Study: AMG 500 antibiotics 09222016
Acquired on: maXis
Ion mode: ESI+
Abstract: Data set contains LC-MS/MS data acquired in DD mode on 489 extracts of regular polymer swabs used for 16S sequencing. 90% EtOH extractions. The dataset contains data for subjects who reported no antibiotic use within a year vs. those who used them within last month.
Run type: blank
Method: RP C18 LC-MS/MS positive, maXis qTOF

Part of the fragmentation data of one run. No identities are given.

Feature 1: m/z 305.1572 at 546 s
305.154 (I=1000) 303.138 (I=414) 131.054 (I=129) 149.130 (I=83) 199.168 (I=55) 207.121 (I=46)

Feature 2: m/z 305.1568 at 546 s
305.157 (I=1000) 303.136 (I=360) 179.933 (I=155) 161.091 (I=140) 213.062 (I=108) 303.267 (I=94) 182.176 (I=88) 302.861 (I=73)

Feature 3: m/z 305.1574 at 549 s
305.157 (I=1000) 303.142 (I=455) 117.071 (I=100) 186.121 (I=86) 130.084 (I=81) 93.067 (I=79) 135.069 (I=71) 243.128 (I=71) 287.152 (I=40)

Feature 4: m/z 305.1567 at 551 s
305.157 (I=1000) 303.140 (I=422) 199.168 (I=46) 114.062 (I=41)

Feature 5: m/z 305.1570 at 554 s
305.155 (I=1000) 303.141 (I=348) 113.048 (I=56) 260.115 (I=51) 303.309 (I=40) 171.007 (I=37) 303.111 (I=35)

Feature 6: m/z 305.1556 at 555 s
305.159 (I=1000) 303.137 (I=306) 171.082 (I=58) 109.098 (I=46)

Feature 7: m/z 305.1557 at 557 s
303.143 (I=1000) 150.942 (I=361)

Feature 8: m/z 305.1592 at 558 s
305.155 (I=1000) 303.139 (I=351) 303.299 (I=102) 85.061 (I=98) 233.136 (I=95) 191.102 (I=81) 133.077 (I=77)

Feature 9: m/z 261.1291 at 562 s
261.131 (I=1000) 259.114 (I=78)

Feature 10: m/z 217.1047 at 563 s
217.102 (I=1000) 146.117 (I=100)

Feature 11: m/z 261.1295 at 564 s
261.128 (I=1000) 259.112 (I=110) 191.102 (I=63)

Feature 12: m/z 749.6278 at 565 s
749.626 (I=1000) 149.132 (I=22) 282.284 (I=20) 747.494 (I=18) 161.132 (I=17) 98.980 (I=16) 312.290 (I=16) 747.605 (I=16) 184.070 (I=15) 252.269 (I=14) 152.082 (I=13) 163.130 (I=13) 447.273 (I=12) 322.246 (I=12) 635.306 (I=12) 725.077 (I=12) 694.592 (I=11) 747.555 (I=11) 386.312 (I=11) 207.129 (I=10) 466.357 (I=10) 133.063 (I=10)

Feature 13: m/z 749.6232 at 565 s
749.627 (I=1000) 701.481 (I=34) 747.484 (I=29) 81.068 (I=19) 444.392 (I=17) 221.143 (I=17) 403.225 (I=16) 200.126 (I=16) 264.261 (I=16) 251.254 (I=14) 163.150 (I=13) 175.146 (I=13) 496.265 (I=13) 165.094 (I=12) 277.203 (I=12) 87.045 (I=11) 207.179 (I=11) 287.684 (I=10) 465.349 (I=10) 602.863 (I=10) 745.672 (I=10) 746.637 (I=10)

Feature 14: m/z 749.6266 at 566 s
749.625 (I=1000) 747.481 (I=18) 311.298 (I=18) 165.088 (I=12) 312.305 (I=12) 137.131 (I=12) 746.511 (I=10) 745.611 (I=9) 746.691 (I=9) 382.324 (I=8) 526.086 (I=8) 747.598 (I=7) 310.309 (I=7) 737.724 (I=7) 744.528 (I=7) 732.726 (I=6) 251.129 (I=6) 283.206 (I=6) 283.267 (I=6) 523.929 (I=6) 631.330 (I=6) 184.072 (I=5)

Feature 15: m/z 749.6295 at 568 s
749.629 (I=1000) 311.299 (I=19) 747.525 (I=15) 166.099 (I=13) 312.303 (I=12) 746.676 (I=12) 282.280 (I=12) 247.252 (I=11) 665.611 (I=11) 746.588 (I=11) 189.094 (I=10) 184.070 (I=10) 719.297 (I=10) 748.010 (I=10) 209.072 (I=9) 135.081 (I=9) 404.415 (I=9) 471.309 (I=9) 701.475 (I=9) 158.987 (I=8) 482.377 (I=8) 204.108 (I=8)

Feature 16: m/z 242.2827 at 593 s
242.282 (I=1000) 85.104 (I=127) 116.078 (I=111) 93.112 (I=54)

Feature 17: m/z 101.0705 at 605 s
101.070 (I=1000) 100.077 (I=110) 100.803 (I=50) 100.113 (I=37) 101.397 (I=26)

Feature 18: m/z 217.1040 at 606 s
217.106 (I=1000) 197.987 (I=139) 162.129 (I=88) 176.122 (I=88) 176.097 (I=53)

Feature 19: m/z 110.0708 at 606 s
110.071 (I=1000) 106.013 (I=37)

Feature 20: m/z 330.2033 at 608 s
207.125 (I=1000) 124.087 (I=980) 208.125 (I=512) 165.114 (I=400) 166.099 (I=266) 230.138 (I=197) 330.202 (I=184) 83.059 (I=177) 306.911 (I=149) 308.901 (I=147) 218.865 (I=122) 232.880 (I=107) 202.874 (I=97) 212.882 (I=97) 236.873 (I=92) 328.323 (I=92) 227.200 (I=90) 289.168 (I=85) 147.073 (I=82) 207.848 (I=82) 278.908 (I=82) 220.894 (I=80)

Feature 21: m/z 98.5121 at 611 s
97.010 (I=1000) 96.011 (I=348) 88.003 (I=284) 87.003 (I=259) 82.983 (I=95) 80.931 (I=62) 89.001 (I=60) 89.953 (I=47) 95.964 (I=45)

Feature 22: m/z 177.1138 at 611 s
148.086 (I=1000) 153.940 (I=220) 118.967 (I=202) 136.085 (I=191) 116.972 (I=184) 171.945 (I=143) 165.116 (I=100) 155.020 (I=89) 117.982 (I=75) 107.060 (I=73) 131.000 (I=70) 162.005 (I=61) 124.086 (I=55) 91.051 (I=48)

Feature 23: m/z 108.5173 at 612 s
97.010 (I=1000) 106.014 (I=906) 98.014 (I=861) 88.003 (I=636) 95.012 (I=620) 107.013 (I=386) 96.010 (I=367) 105.012 (I=286) 100.011 (I=239) 104.015 (I=189) 86.006 (I=169) 97.074 (I=150) 77.999 (I=122) 99.015 (I=114) 87.005 (I=86) 99.951 (I=83) 98.952 (I=78) 88.873 (I=75) 92.948 (I=67)

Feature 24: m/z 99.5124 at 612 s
97.009 (I=1000) 88.004 (I=211) 98.008 (I=148) 87.003 (I=94) 96.009 (I=77) 89.002 (I=52) 92.947 (I=50) 74.938 (I=31)

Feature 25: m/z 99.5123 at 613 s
97.009 (I=1000) 88.004 (I=252) 98.007 (I=161) 96.009 (I=60) 87.003 (I=45)

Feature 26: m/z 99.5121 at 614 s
97.009 (I=1000) 88.004 (I=250) 98.008 (I=108) 96.009 (I=90) 87.004 (I=76) 89.003 (I=46) 74.938 (I=33)

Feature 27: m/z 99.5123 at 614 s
97.010 (I=1000) 88.004 (I=226) 96.009 (I=190) 87.004 (I=186) 98.008 (I=156)

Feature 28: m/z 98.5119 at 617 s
96.009 (I=1000) 87.004 (I=798) 97.009 (I=308) 88.004 (I=105) 86.008 (I=57) 88.023 (I=48) 77.999 (I=43) 95.009 (I=42)

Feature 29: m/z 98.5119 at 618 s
96.009 (I=1000) 87.004 (I=667) 97.009 (I=112) 95.011 (I=77) 86.006 (I=60) 88.004 (I=48) 77.998 (I=48) 90.946 (I=35)

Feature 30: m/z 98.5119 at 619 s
96.009 (I=1000) 87.004 (I=849) 97.009 (I=162) 95.011 (I=65) 77.998 (I=58) 88.002 (I=53) 86.007 (I=52) 88.024 (I=52) 95.029 (I=36) 79.018 (I=32)

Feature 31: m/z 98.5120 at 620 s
96.009 (I=1000) 87.004 (I=773) 97.008 (I=123) 88.023 (I=114) 95.012 (I=84) 86.006 (I=61) 88.002 (I=43) 88.954 (I=41) 90.948 (I=38) 86.025 (I=32)

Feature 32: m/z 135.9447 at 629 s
135.945 (I=1000) 90.947 (I=359) 125.960 (I=203) 97.009 (I=163) 125.038 (I=143) 128.950 (I=135) 123.947 (I=127) 105.932 (I=124) 96.994 (I=96) 89.938 (I=76)

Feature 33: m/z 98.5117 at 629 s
87.004 (I=1000) 96.009 (I=859) 90.948 (I=47) 92.050 (I=41) 79.983 (I=33)

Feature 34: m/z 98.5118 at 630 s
87.004 (I=1000) 96.009 (I=881) 86.008 (I=104) 90.946 (I=84) 95.011 (I=72) 97.010 (I=69) 88.089 (I=43)

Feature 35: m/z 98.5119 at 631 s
96.009 (I=1000) 87.004 (I=631) 95.012 (I=73) 97.010 (I=64) 86.006 (I=47) 74.954 (I=37) 96.091 (I=32) 90.946 (I=30)

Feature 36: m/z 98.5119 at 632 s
96.009 (I=1000) 87.003 (I=944) 95.011 (I=99) 86.009 (I=40)

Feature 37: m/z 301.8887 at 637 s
226.893 (I=1000) 208.884 (I=652) 278.874 (I=472) 298.878 (I=468) 280.868 (I=461) 251.885 (I=394) 252.872 (I=323) 279.883 (I=305) 215.900 (I=262) 207.897 (I=252) 253.878 (I=223) 296.878 (I=223) 195.897 (I=216) 172.868 (I=199) 279.908 (I=195) 241.880 (I=184) 180.892 (I=181) 274.897 (I=181) 174.889 (I=174) 198.901 (I=170) 222.857 (I=160) 128.871 (I=152)

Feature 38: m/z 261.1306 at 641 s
261.128 (I=1000) 211.896 (I=103) 199.181 (I=96) 145.899 (I=80) 168.914 (I=80) 188.946 (I=76) 219.895 (I=73) 237.899 (I=73) 237.939 (I=62) 179.901 (I=60) 237.031 (I=57) 259.117 (I=57) 201.878 (I=55) 214.927 (I=50) 178.888 (I=34)

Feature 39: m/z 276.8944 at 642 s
213.923 (I=1000) 253.879 (I=504) 231.933 (I=399) 254.946 (I=294) 169.932 (I=259) 203.938 (I=190) 236.937 (I=177) 168.923 (I=154) 183.909 (I=147) 204.948 (I=143) 201.922 (I=131) 211.926 (I=131) 186.934 (I=119) 270.885 (I=114) 276.897 (I=103) 213.885 (I=102) 226.896 (I=102) 219.941 (I=97) 197.890 (I=88) 249.946 (I=75) 255.948 (I=75) 234.946 (I=67)

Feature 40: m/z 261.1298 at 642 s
261.130 (I=1000) 237.894 (I=109) 259.121 (I=103) 189.950 (I=95) 198.188 (I=95) 237.946 (I=89) 209.882 (I=87) 233.928 (I=85) 256.918 (I=78) 239.895 (I=74) 195.962 (I=64) 128.933 (I=62) 229.144 (I=62) 212.920 (I=58) 202.184 (I=56) 225.881 (I=56) 220.937 (I=54) 236.901 (I=54) 214.084 (I=52) 226.877 (I=52) 204.834 (I=50) 240.913 (I=49)

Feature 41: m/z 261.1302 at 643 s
261.129 (I=1000) 255.923 (I=139) 259.109 (I=88) 214.914 (I=86) 205.861 (I=69) 178.893 (I=64) 182.953 (I=58) 199.171 (I=56) 215.954 (I=56) 238.116 (I=56) 141.959 (I=54) 179.972 (I=54) 224.992 (I=54) 131.973 (I=53) 245.893 (I=53) 254.958 (I=53) 91.054 (I=48) 179.878 (I=48) 218.965 (I=47) 198.897 (I=45) 237.911 (I=44) 235.902 (I=42)

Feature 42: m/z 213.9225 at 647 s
213.920 (I=1000) 169.934 (I=800) 84.958 (I=411) 162.005 (I=355) 114.973 (I=300) 201.923 (I=261) 103.075 (I=239) 153.107 (I=233) 186.937 (I=222) 173.148 (I=217) 203.936 (I=194) 90.899 (I=189) 167.012 (I=189) 115.861 (I=183) 99.043 (I=161) 198.896 (I=161) 159.074 (I=144) 137.004 (I=139) 188.927 (I=139) 152.090 (I=128) 200.868 (I=128) 142.962 (I=111)

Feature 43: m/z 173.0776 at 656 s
148.976 (I=1000) 173.077 (I=640) 150.015 (I=368) 149.941 (I=306) 125.959 (I=254) 107.950 (I=214) 130.965 (I=174) 155.976 (I=160) 149.982 (I=152) 143.976 (I=148) 84.958 (I=126) 89.941 (I=100) 144.934 (I=92) 92.899 (I=84) 105.010 (I=72) 131.975 (I=72) 144.005 (I=72) 125.987 (I=68) 126.936 (I=68) 90.940 (I=66) 120.958 (I=66) 119.948 (I=64)

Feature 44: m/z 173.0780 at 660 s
148.977 (I=1000) 173.080 (I=575) 149.938 (I=395) 150.014 (I=343) 84.959 (I=268) 130.967 (I=252) 155.971 (I=250) 131.930 (I=172) 151.939 (I=150) 89.940 (I=125) 147.002 (I=100) 160.978 (I=100) 130.949 (I=97) 145.952 (I=95) 106.916 (I=85) 131.969 (I=83) 167.969 (I=83) 143.976 (I=78) 129.979 (I=73) 149.968 (I=70) 167.998 (I=68) 122.022 (I=57)

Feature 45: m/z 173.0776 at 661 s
173.077 (I=1000) 150.013 (I=694) 148.978 (I=474) 122.018 (I=471) 140.951 (I=257) 167.949 (I=231) 130.967 (I=176) 86.099 (I=139) 155.975 (I=130) 109.103 (I=124) 118.913 (I=107) 110.975 (I=104) 131.947 (I=104) 144.985 (I=104) 117.999 (I=90) 142.967 (I=87) 104.009 (I=84) 149.946 (I=84) 154.966 (I=75) 161.984 (I=75) 89.938 (I=72) 107.953 (I=66)

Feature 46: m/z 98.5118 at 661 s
96.009 (I=1000) 87.004 (I=808) 86.006 (I=118) 95.011 (I=66) 90.946 (I=63) 77.999 (I=51)

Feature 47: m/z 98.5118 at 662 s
96.009 (I=1000) 87.004 (I=777) 86.007 (I=72) 77.999 (I=58) 97.008 (I=44)

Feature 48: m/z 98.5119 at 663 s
96.009 (I=1000) 87.004 (I=571) 78.002 (I=92) 95.012 (I=69) 90.948 (I=65) 86.006 (I=56)

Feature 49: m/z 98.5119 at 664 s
96.009 (I=1000) 87.004 (I=999) 95.011 (I=111) 97.010 (I=84) 86.007 (I=30)

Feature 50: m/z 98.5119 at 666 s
87.004 (I=1000) 96.009 (I=747) 86.007 (I=151) 90.947 (I=133) 86.919 (I=55) 74.951 (I=42)

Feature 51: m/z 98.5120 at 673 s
96.009 (I=1000) 87.004 (I=650) 95.012 (I=243) 78.000 (I=68)

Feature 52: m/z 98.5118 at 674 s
96.008 (I=1000) 87.004 (I=441) 95.012 (I=193) 96.048 (I=45) 86.007 (I=44) 96.107 (I=44) 87.025 (I=31)

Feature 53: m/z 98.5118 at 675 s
96.009 (I=1000) 87.004 (I=979) 95.010 (I=112) 96.093 (I=66) 77.999 (I=62) 87.084 (I=45)

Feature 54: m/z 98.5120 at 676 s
96.009 (I=1000) 87.005 (I=583) 90.948 (I=112) 86.003 (I=66) 86.974 (I=50) 95.013 (I=36)

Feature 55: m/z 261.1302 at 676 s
261.128 (I=1000) 148.079 (I=88) 228.856 (I=76) 202.969 (I=74) 192.103 (I=68) 259.119 (I=61) 75.021 (I=52) 237.925 (I=52) 255.916 (I=50) 129.975 (I=48) 196.935 (I=48) 136.950 (I=46) 162.074 (I=46) 235.059 (I=33) 201.106 (I=29)

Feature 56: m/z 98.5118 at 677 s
87.005 (I=1000) 96.009 (I=771) 77.998 (I=288) 90.949 (I=247) 86.980 (I=130) 86.003 (I=123) 97.010 (I=120) 87.028 (I=96)

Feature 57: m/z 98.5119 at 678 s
96.009 (I=1000) 87.005 (I=819) 90.946 (I=162)

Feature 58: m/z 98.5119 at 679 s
87.004 (I=1000) 96.009 (I=843) 95.015 (I=133) 77.999 (I=115) 90.948 (I=101) 97.008 (I=54) 86.945 (I=34)

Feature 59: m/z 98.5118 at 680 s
96.009 (I=1000) 87.005 (I=802) 86.010 (I=236) 77.997 (I=131)

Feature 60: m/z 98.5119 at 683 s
96.009 (I=1000) 87.004 (I=831) 77.999 (I=117) 90.949 (I=79) 89.969 (I=71) 96.109 (I=60)

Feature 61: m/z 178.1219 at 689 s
178.125 (I=1000) 119.050 (I=255) 168.074 (I=103) 91.054 (I=99)

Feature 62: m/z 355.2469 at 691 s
355.242 (I=1000) 150.939 (I=154) 297.778 (I=125) 131.975 (I=122) 165.042 (I=122) 353.246 (I=119) 235.241 (I=112) 143.019 (I=109) 330.820 (I=103) 113.961 (I=87) 310.913 (I=83) 171.070 (I=74) 297.152 (I=74) 339.229 (I=74) 340.197 (I=74) 204.829 (I=51)

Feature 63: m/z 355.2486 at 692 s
355.245 (I=1000) 353.193 (I=143) 79.054 (I=131) 307.796 (I=123) 109.062 (I=103) 161.061 (I=100) 308.820 (I=94) 331.822 (I=86) 353.233 (I=80) 168.931 (I=74) 337.202 (I=74) 231.145 (I=66) 303.226 (I=60) 121.067 (I=49)
